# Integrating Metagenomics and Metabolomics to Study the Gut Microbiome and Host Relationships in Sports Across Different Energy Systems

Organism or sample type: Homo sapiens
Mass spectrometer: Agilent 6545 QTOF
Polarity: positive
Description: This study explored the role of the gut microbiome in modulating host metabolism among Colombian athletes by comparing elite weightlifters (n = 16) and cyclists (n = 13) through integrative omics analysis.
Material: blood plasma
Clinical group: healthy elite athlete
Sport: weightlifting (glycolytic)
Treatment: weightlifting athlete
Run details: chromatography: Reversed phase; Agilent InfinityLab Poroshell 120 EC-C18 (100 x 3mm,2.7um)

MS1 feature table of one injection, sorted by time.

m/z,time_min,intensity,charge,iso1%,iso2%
538.388,13.78,4.1e3,1,42,-
536.391,13.78,3.2e3,-,-,-
568.459,13.78,3.2e3,-,-,-
302.019,13.78,2.5e3,-,-,-
889.529,13.78,1.9e3,1,85,-
747.570,13.78,1.8e3,-,-,-
392.313,13.78,1.7e3,-,-,-
151.096,13.78,1.3e3,-,-,-
585.376,13.78,1.2e3,-,-,-
75.946,13.79,1.0e4,-,-,-
386.233,13.79,5.0e3,-,-,-
107.049,13.79,3.1e3,-,-,-
297.241,13.79,2.4e3,-,-,-
391.189,13.79,1.8e3,-,-,-
298.366,13.79,1.5e3,-,-,-
838.555,13.79,1.4e3,-,-,-
514.377,13.81,3.6e3,2,45,-
577.408,13.81,2.1e3,-,-,-
445.332,13.81,1.9e3,-,-,-
93.956,13.81,1.8e3,-,-,-
707.542,13.81,1.6e3,-,-,-
858.494,13.81,1.2e3,-,-,-
809.647,13.82,4.2e3,-,-,-
816.637,13.82,1.8e3,1,57,-
878.488,13.82,1.3e3,-,-,-
449.363,13.84,4.2e3,-,-,-
383.205,13.84,2.2e3,-,-,-
617.475,13.84,1.7e3,-,-,-
459.307,13.84,1.5e3,-,-,-
102.955,13.84,1.5e3,-,-,-
114.091,13.84,1.3e3,-,-,-
281.248,13.86,8.2e3,-,-,-
781.620,13.86,2.1e3,-,-,-
492.364,13.86,1.9e3,-,-,-
277.216,13.86,1.8e3,-,-,-
779.540,13.86,1.4e3,-,-,-
814.574,13.86,1.3e3,-,-,-
304.320,13.86,1.3e3,-,-,-
507.366,13.87,7.5e3,-,-,-
299.259,13.87,2.5e3,-,-,-
502.323,13.87,2.4e3,-,-,-
338.362,13.87,2.0e3,-,-,-
421.332,13.87,1.9e3,-,-,-
621.499,13.87,1.8e3,-,-,-
896.452,13.87,1.6e3,-,-,-
619.538,13.87,1.4e3,-,-,-
388.394,13.89,5.7e3,-,-,-
507.273,13.89,4.9e3,-,-,-
456.405,13.89,4.8e3,-,-,-
485.358,13.89,1.9e3,-,-,-
794.525,13.89,1.7e3,-,-,-
568.477,13.89,1.7e3,-,-,-
337.202,13.89,1.6e3,-,-,-
755.577,13.89,1.5e3,-,-,-
775.604,13.89,1.4e3,-,-,-
295.227,13.89,1.3e3,-,-,-
880.479,13.91,3.8e3,-,-,-
485.324,13.91,3.2e3,-,-,-
485.383,13.91,1.8e3,-,-,-
825.557,13.91,1.4e3,-,-,-
620.495,13.92,6.3e3,-,-,-
465.358,13.92,5.9e3,-,-,-
447.347,13.92,4.8e3,-,-,-
429.336,13.92,3.8e3,-,-,-
531.366,13.92,3.6e3,-,-,-
488.343,13.92,2.3e3,-,-,-
477.318,13.92,2.0e3,-,-,-
87.937,13.92,2.0e3,-,-,-
750.502,13.92,1.9e3,1,71,-
725.556,13.92,1.9e3,-,-,-
157.050,13.92,1.4e3,-,-,-
230.248,13.92,1.3e3,-,-,-
419.352,13.92,1.3e3,-,-,-
352.340,13.94,2.2e3,-,-,-
121.040,13.94,1.7e3,-,-,-
449.325,13.94,1.7e3,-,-,-
788.554,13.94,1.7e3,-,-,-
628.375,13.94,1.6e3,-,-,-
409.332,13.94,1.5e3,-,-,-
597.509,13.94,1.4e3,-,-,-
403.360,13.94,1.2e3,-,-,-
536.408,13.96,4.9e3,1,37,-
905.482,13.96,3.6e3,-,-,-
920.453,13.96,1.8e3,1,72,-
762.645,13.96,1.7e3,-,-,-
121.028,13.96,1.7e3,-,-,-
797.654,13.96,1.5e3,-,-,-
931.497,13.96,1.3e3,-,-,-
256.301,13.96,1.2e3,-,-,-
479.372,13.97,6.5e3,-,-,-
116.972,13.97,4.2e3,-,-,-
706.474,13.97,2.7e3,-,-,-
718.567,13.97,2.2e3,-,-,-
798.630,13.97,1.9e3,-,-,-
253.253,13.97,1.8e3,-,-,-
835.660,13.97,1.5e3,-,-,-
473.363,13.97,1.5e3,-,-,-
864.493,13.97,1.3e3,-,-,-
282.279,13.97,1.2e3,-,-,-
427.304,13.99,3.1e3,-,-,-
932.505,13.99,2.4e3,-,-,-
377.342,13.99,1.9e3,-,-,-
491.374,13.99,1.7e3,-,-,-
910.515,13.99,1.4e3,-,-,-
441.298,13.99,1.4e3,-,-,-
636.460,13.99,1.3e3,-,-,-
96.938,13.99,1.3e3,-,-,-
509.381,14.01,3.9e3,-,-,-
428.337,14.01,3.7e3,-,-,-
529.351,14.01,2.3e3,-,-,-
821.589,14.01,1.5e3,-,-,-
526.430,14.01,1.3e3,-,-,-
719.537,14.01,1.3e3,-,-,-
650.440,14.02,7.8e3,1,32,-
501.394,14.02,2.0e3,-,-,-
861.500,14.02,1.5e3,-,-,-
71.049,14.04,1.7e3,-,-,-
103.054,14.06,9.9e3,-,-,-
129.091,14.06,8.7e3,-,-,-
109.065,14.06,7.4e3,-,-,-
107.086,14.06,6.6e3,-,-,-
77.039,14.06,6.6e3,-,-,-
169.086,14.06,6.5e3,-,-,-
141.091,14.06,6.3e3,-,-,-
81.070,14.06,5.4e3,-,-,-
135.080,14.06,5.3e3,-,-,-
85.029,14.06,5.2e3,-,-,-
247.133,14.06,4.8e3,-,-,-
57.070,14.06,4.7e3,-,-,-
99.081,14.06,4.2e3,-,-,-
57.034,14.06,3.9e3,-,-,-
187.097,14.06,3.9e3,-,-,-
83.086,14.06,3.5e3,-,-,-
111.044,14.06,3.4e3,-,-,-
115.039,14.06,3.2e3,-,-,-
217.159,14.06,3.2e3,-,-,-
335.186,14.06,3.1e3,-,-,-
93.070,14.06,3.0e3,-,-,-
370.333,14.06,2.9e3,-,-,-
79.054,14.06,2.9e3,-,-,-
187.112,14.06,2.8e3,-,-,-
120.057,14.06,2.7e3,-,-,-
544.363,14.06,2.7e3,-,-,-
662.448,14.06,2.6e3,-,-,-
147.091,14.06,2.2e3,-,-,-
222.113,14.06,1.7e3,-,-,-
115.075,14.06,1.6e3,-,-,-
131.085,14.06,1.4e3,-,-,-
487.338,14.07,8.9e3,-,-,-
251.128,14.07,4.9e3,-,-,-
194.118,14.07,4.7e3,-,-,-
746.568,14.07,3.7e3,-,-,-
97.065,14.07,2.9e3,-,-,-
102.092,14.07,2.5e3,-,-,-
55.055,14.07,2.1e3,-,-,-
543.343,14.07,2.1e3,-,-,-
410.347,14.07,1.4e3,-,-,-
584.488,14.07,1.4e3,-,-,-
281.051,14.11,9.6e3,-,-,-
225.042,14.11,5.7e3,-,-,-
355.070,14.11,3.2e3,-,-,-
717.557,14.11,2.2e3,-,-,-
520.335,14.11,1.3e3,-,-,-
449.363,14.12,5.4e3,1,42,-
431.352,14.12,3.3e3,-,-,-
618.422,14.12,2.5e3,-,-,-
702.537,14.14,3.7e3,-,-,-
299.258,14.14,3.1e3,-,-,-
283.263,14.14,2.4e3,-,-,-
795.571,14.14,2.3e3,-,-,-
886.512,14.14,1.6e3,-,-,-
858.495,14.14,1.5e3,-,-,-
764.523,14.14,1.5e3,-,-,-
253.252,14.14,1.3e3,-,-,-
441.299,14.14,1.3e3,-,-,-
912.523,14.14,1.3e3,-,-,-
479.335,14.15,2.4e3,-,-,-
71.086,14.15,2.0e3,-,-,-
679.510,14.15,1.9e3,-,-,-
577.408,14.15,1.9e3,-,-,-
856.714,14.15,1.3e3,-,-,-
450.321,14.15,1.3e3,-,-,-
344.262,14.17,3.6e3,-,-,-
785.729,14.17,2.0e3,-,-,-
459.307,14.17,1.7e3,-,-,-
890.516,14.17,1.6e3,-,-,-
177.112,14.17,1.5e3,-,-,-
335.295,14.19,9.6e3,1,34,-
389.342,14.19,8.9e3,1,33,-
465.357,14.19,7.7e3,1,33,-
658.511,14.19,4.3e3,1,50,-
251.047,14.19,4.0e3,-,-,-
574.396,14.19,3.7e3,-,-,-
425.363,14.19,3.0e3,-,-,-
433.331,14.19,2.0e3,-,-,-
363.311,14.19,1.5e3,-,-,-
297.083,14.20,9.8e3,-,-,-
371.101,14.20,9.1e3,1,32,-
445.119,14.20,5.5e3,1,45,-
225.043,14.20,4.8e3,-,-,-
207.033,14.20,3.6e3,-,-,-
149.045,14.20,3.5e3,-,-,-
473.325,14.20,2.5e3,-,-,-
575.394,14.20,2.5e3,-,-,-
415.321,14.20,2.2e3,-,-,-
771.639,14.20,2.0e3,-,-,-
177.128,14.20,1.4e3,-,-,-
74.938,14.20,1.3e3,-,-,-
374.303,14.22,9.0e3,1,22,-
279.232,14.22,8.3e3,1,29,-
541.387,14.22,6.0e3,-,-,-
521.420,14.22,3.7e3,-,-,-
123.117,14.22,3.2e3,-,-,-
335.152,14.22,2.5e3,-,-,-
352.358,14.22,2.4e3,-,-,-
223.170,14.22,2.3e3,-,-,-
307.300,14.22,2.1e3,-,-,-
277.217,14.22,1.9e3,-,-,-
114.091,14.22,1.5e3,-,-,-
719.538,14.22,1.3e3,-,-,-
325.180,14.22,1.3e3,-,-,-
614.484,14.24,5.3e3,1,37,-
85.942,14.24,3.4e3,-,-,-
788.556,14.24,2.7e3,-,-,-
822.598,14.24,2.1e3,-,-,-
617.475,14.24,1.8e3,-,-,-
835.666,14.24,1.6e3,-,-,-
753.566,14.24,1.5e3,-,-,-
105.034,14.24,1.4e3,-,-,-
916.518,14.24,1.3e3,-,-,-
878.469,14.24,1.3e3,-,-,-
400.248,14.25,4.7e3,-,-,-
557.380,14.25,2.6e3,-,-,-
485.350,14.25,2.4e3,-,-,-
132.102,14.25,2.3e3,-,-,-
530.367,14.25,2.0e3,-,-,-
590.450,14.25,1.7e3,-,-,-
694.141,14.25,1.3e3,-,-,-
680.482,14.25,1.3e3,-,-,-
314.270,14.27,4.0e3,-,-,-
205.122,14.27,2.5e3,-,-,-
728.588,14.27,2.2e3,-,-,-
339.272,14.27,1.9e3,-,-,-
517.389,14.27,1.4e3,-,-,-
502.330,14.27,1.3e3,-,-,-
570.458,14.29,4.8e3,1,48,-
479.371,14.29,4.6e3,-,-,-
263.237,14.29,3.2e3,-,-,-
848.587,14.29,2.6e3,-,-,-
575.466,14.29,1.6e3,-,-,-
282.251,14.29,1.5e3,-,-,-
405.337,14.29,1.3e3,-,-,-
509.382,14.30,6.7e3,-,-,-
403.358,14.30,6.0e3,1,22,-
387.311,14.30,4.7e3,-,-,-
313.275,14.30,2.5e3,-,-,-
283.175,14.30,1.5e3,-,-,-
904.479,14.32,5.4e3,-,-,-
326.306,14.32,5.3e3,-,-,-
597.510,14.32,2.3e3,-,-,-
163.075,14.32,1.8e3,-,-,-
433.367,14.32,1.7e3,-,-,-
526.432,14.34,4.2e3,-,-,-
579.498,14.34,2.7e3,-,-,-
812.554,14.34,1.9e3,-,-,-
890.521,14.34,1.9e3,-,-,-
239.149,14.34,1.8e3,-,-,-
826.557,14.34,1.4e3,-,-,-
450.320,14.35,3.6e3,-,-,-
475.340,14.35,3.5e3,-,-,-
435.347,14.35,3.1e3,-,-,-
428.337,14.35,2.3e3,-,-,-
195.122,14.35,2.3e3,-,-,-
486.344,14.35,1.5e3,-,-,-
883.506,14.35,1.5e3,-,-,-
588.517,14.35,1.3e3,-,-,-
887.507,14.35,1.3e3,-,-,-
547.521,14.37,4.3e3,-,-,-
562.424,14.37,3.7e3,1,43,-
482.406,14.37,3.7e3,-,-,-
389.341,14.37,2.0e3,-,-,-
429.339,14.37,1.6e3,-,-,-
417.336,14.37,1.4e3,-,-,-
922.142,14.37,1.4e3,-,-,-
848.650,14.37,1.4e3,-,-,-
865.527,14.37,1.3e3,-,-,-
764.597,14.37,1.3e3,-,-,-
620.495,14.39,3.9e3,-,-,-
633.469,14.39,2.0e3,-,-,-
555.366,14.39,1.9e3,-,-,-
799.555,14.39,1.6e3,-,-,-
599.464,14.39,1.4e3,-,-,-
87.937,14.39,1.3e3,-,-,-
326.163,14.40,4.8e3,-,-,-
568.429,14.40,4.0e3,1,52,-
461.325,14.40,3.8e3,-,-,-
798.599,14.40,3.5e3,-,-,-
337.202,14.40,3.2e3,-,-,-
438.379,14.40,2.9e3,-,-,-
740.556,14.40,1.8e3,-,-,-
504.344,14.40,1.8e3,-,-,-
755.606,14.40,1.7e3,-,-,-
776.575,14.40,1.5e3,-,-,-
794.513,14.40,1.5e3,-,-,-
561.489,14.40,1.5e3,-,-,-
781.617,14.42,3.2e3,-,-,-
118.967,14.42,2.2e3,-,-,-
765.564,14.42,2.1e3,-,-,-
815.576,14.42,1.7e3,-,-,-
338.377,14.42,1.7e3,-,-,-
734.620,14.42,1.6e3,-,-,-
776.559,14.42,1.6e3,-,-,-
824.612,14.42,1.5e3,-,-,-
853.554,14.42,1.4e3,-,-,-
611.367,14.42,1.3e3,-,-,-
489.356,14.44,9.6e3,1,33,-
467.374,14.44,8.9e3,1,24,-
746.570,14.44,4.3e3,-,-,-
717.589,14.44,2.3e3,-,-,-
121.072,14.44,1.8e3,-,-,-
151.097,14.44,1.8e3,-,-,-
280.236,14.44,1.2e3,-,-,-
436.189,14.45,8.5e3,1,34,-
121.040,14.45,3.7e3,-,-,-
508.371,14.45,2.3e3,-,-,-
223.169,14.45,1.7e3,-,-,-
485.355,14.45,1.7e3,-,-,-
780.661,14.45,1.7e3,-,-,-
924.482,14.45,1.4e3,-,-,-
492.377,14.45,1.3e3,-,-,-
478.330,14.47,3.3e3,-,-,-
355.070,14.47,2.6e3,-,-,-
587.513,14.47,2.5e3,-,-,-
80.940,14.47,2.2e3,-,-,-
548.524,14.47,2.1e3,-,-,-
561.414,14.47,1.5e3,-,-,-
776.570,14.47,1.4e3,-,-,-
716.517,14.48,6.4e3,1,43,-
820.585,14.48,3.7e3,-,-,-
885.501,14.48,1.9e3,-,-,-
309.204,14.48,1.5e3,-,-,-
141.113,14.48,1.2e3,-,-,-
921.454,14.48,1.2e3,-,-,-
100.957,14.50,6.0e3,-,-,-
171.139,14.50,2.7e3,-,-,-
84.946,14.50,1.9e3,-,-,-
925.486,14.50,1.5e3,-,-,-
503.377,14.50,1.5e3,-,-,-
93.956,14.50,1.2e3,-,-,-
135.117,14.52,3.7e3,-,-,-
123.117,14.52,2.0e3,-,-,-
888.522,14.52,1.9e3,-,-,-
423.348,14.52,1.6e3,-,-,-
405.337,14.52,1.5e3,-,-,-
923.495,14.52,1.5e3,-,-,-
441.358,14.52,1.4e3,-,-,-
775.568,14.52,1.4e3,-,-,-
297.243,14.52,1.3e3,-,-,-
533.457,14.52,1.2e3,-,-,-
533.382,14.53,7.1e3,1,32,-
281.248,14.53,6.9e3,-,-,-
263.238,14.53,2.6e3,-,-,-
684.564,14.53,2.5e3,1,70,-
565.411,14.53,2.2e3,-,-,-
413.305,14.53,1.9e3,-,-,-
115.964,14.53,1.5e3,-,-,-
607.450,14.53,1.3e3,-,-,-
788.666,14.55,3.5e3,-,-,-
694.466,14.55,3.4e3,-,-,-
751.550,14.55,3.2e3,-,-,-
493.351,14.55,2.6e3,-,-,-
733.608,14.55,2.6e3,-,-,-
889.528,14.55,2.3e3,-,-,-
453.357,14.55,2.0e3,-,-,-
536.403,14.55,1.2e3,-,-,-
672.491,14.57,6.4e3,1,39,-
552.403,14.57,4.3e3,1,42,-
383.204,14.57,1.9e3,-,-,-
479.373,14.57,1.9e3,-,-,-
471.369,14.57,1.5e3,-,-,-
147.080,14.58,3.4e3,-,-,-
543.398,14.58,2.5e3,-,-,-
948.480,14.58,1.9e3,-,-,-
851.568,14.58,1.4e3,-,-,-
477.354,14.58,1.3e3,-,-,-
507.366,14.60,6.9e3,1,33,-
336.327,14.60,5.9e3,-,-,-
823.632,14.60,2.1e3,-,-,-
719.539,14.60,1.9e3,-,-,-
906.520,14.60,1.7e3,-,-,-
865.528,14.60,1.6e3,-,-,-
399.249,14.60,1.6e3,-,-,-
392.311,14.60,1.5e3,-,-,-
866.508,14.60,1.5e3,-,-,-
298.379,14.60,1.4e3,-,-,-
700.528,14.60,1.3e3,-,-,-
390.314,14.62,4.3e3,-,-,-
57.935,14.62,2.9e3,-,-,-
577.408,14.62,2.6e3,-,-,-
931.496,14.62,2.5e3,-,-,-
